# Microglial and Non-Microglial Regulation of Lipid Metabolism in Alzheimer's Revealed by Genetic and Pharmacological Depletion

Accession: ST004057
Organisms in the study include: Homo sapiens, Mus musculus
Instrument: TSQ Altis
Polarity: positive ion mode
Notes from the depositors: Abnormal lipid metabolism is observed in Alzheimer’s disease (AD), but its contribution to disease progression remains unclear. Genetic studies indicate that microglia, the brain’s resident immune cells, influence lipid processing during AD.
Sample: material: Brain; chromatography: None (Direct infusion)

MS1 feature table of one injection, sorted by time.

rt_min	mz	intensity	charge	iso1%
0.53	864.8	3.8e5	-	-
0.53	963.3	3.3e5	1	92
0.53	954.5	3.2e5	-	-
0.54	725.5	1.2e6	-	-
0.54	643.8	4.6e5	-	-
0.54	876.3	4.3e5	-	-
0.54	857.4	4.1e5	-	-
0.54	959.4	3.5e5	-	-
0.54	997.6	3.5e5	-	-
0.54	988.7	3.4e5	-	-
0.54	687.5	8.4e5	-	-
0.54	688.5	8.1e5	-	-
0.54	507.7	5.2e5	-	-
0.54	777.2	5.1e5	-	-
0.54	717.6	4.9e5	-	-
0.54	821.9	3.6e5	-	-
0.54	870.0	3.5e5	-	-
0.55	523.4	1.2e6	-	-
0.55	522.6	1.1e6	-	-
0.55	581.5	5.9e5	-	-
0.55	584.1	5.5e5	-	-
0.55	672.8	4.9e5	-	-
0.55	866.9	3.5e5	-	-
0.55	893.8	3.4e5	-	-
0.55	923.1	3.1e5	-	-
0.56	958.7	1.0e6	-	-
0.56	957.6	5.3e5	-	-
0.56	996.6	3.9e5	-	-
0.56	977.6	3.5e5	-	-
0.56	623.0	3.1e5	-	-
0.56	868.9	3.1e5	-	-
0.56	957.0	3.1e5	-	-
0.56	953.0	3.0e5	-	-
0.57	674.4	1.6e6	-	-
0.57	811.5	1.4e6	-	-
0.57	675.4	1.1e6	-	-
0.57	640.1	4.5e5	-	-
0.57	720.0	4.3e5	-	-
0.57	862.5	4.1e5	-	-
0.57	819.7	3.7e5	-	-
0.57	944.3	3.6e5	-	-
0.57	987.8	3.1e5	-	-
0.58	582.2	5.7e5	-	-
0.58	882.5	3.7e5	-	-
0.58	773.2	3.2e5	-	-
0.59	760.4	3.9e6	-	-
0.59	661.2	9.5e5	-	-
0.59	574.4	7.7e5	-	-
0.59	905.3	4.8e5	-	-
0.59	937.5	3.5e5	-	-
0.59	823.0	3.3e5	-	-
0.59	940.0	3.2e5	-	-
0.59	585.1	1.0e6	-	-
0.59	779.6	8.9e5	-	-
0.59	591.7	4.9e5	-	-
0.59	725.1	4.8e5	-	-
0.59	654.6	4.7e5	-	-
0.59	828.8	4.6e5	-	-
0.59	684.7	4.6e5	-	-
0.59	673.7	4.5e5	-	-
0.59	913.9	3.9e5	-	-
0.59	599.7	3.8e5	-	-
0.59	897.9	3.6e5	-	-
0.59	870.4	3.6e5	-	-
0.59	874.7	3.6e5	-	-
0.59	967.6	3.6e5	-	-
0.60	540.2	5.2e5	-	-
0.60	698.6	4.2e5	-	-
0.60	991.4	3.5e5	-	-
0.60	890.0	3.4e5	1	85
0.61	763.5	6.8e5	-	-
0.61	636.7	4.8e5	-	-
0.62	871.5	8.4e5	1	70
0.62	870.5	6.9e5	-	-
0.62	729.5	5.1e5	-	-
0.62	689.1	4.7e5	-	-
0.62	962.6	4.0e5	-	-
0.62	778.0	4.0e5	-	-
0.62	887.8	3.6e5	-	-
0.62	980.1	3.4e5	-	-
0.62	581.9	3.3e5	-	-
0.62	902.3	3.0e5	-	-
0.63	611.9	6.9e5	-	-
0.64	526.8	5.5e5	-	-
0.64	787.1	5.2e5	-	-
0.64	847.8	4.0e5	-	-
0.64	906.6	4.0e5	-	-
0.64	521.8	3.7e5	-	-
0.64	928.9	3.7e5	-	-
0.64	922.4	3.7e5	-	-
0.64	832.7	1.1e6	1	68
0.64	704.0	4.3e5	-	-
0.64	805.2	3.5e5	-	-
0.64	914.5	3.2e5	-	-
0.64	919.2	3.1e5	-	-
0.64	938.6	3.1e5	-	-
0.64	831.9	3.1e5	-	-
0.64	936.0	3.0e5	-	-
0.65	596.9	4.9e5	-	-
0.65	863.7	3.6e5	-	-
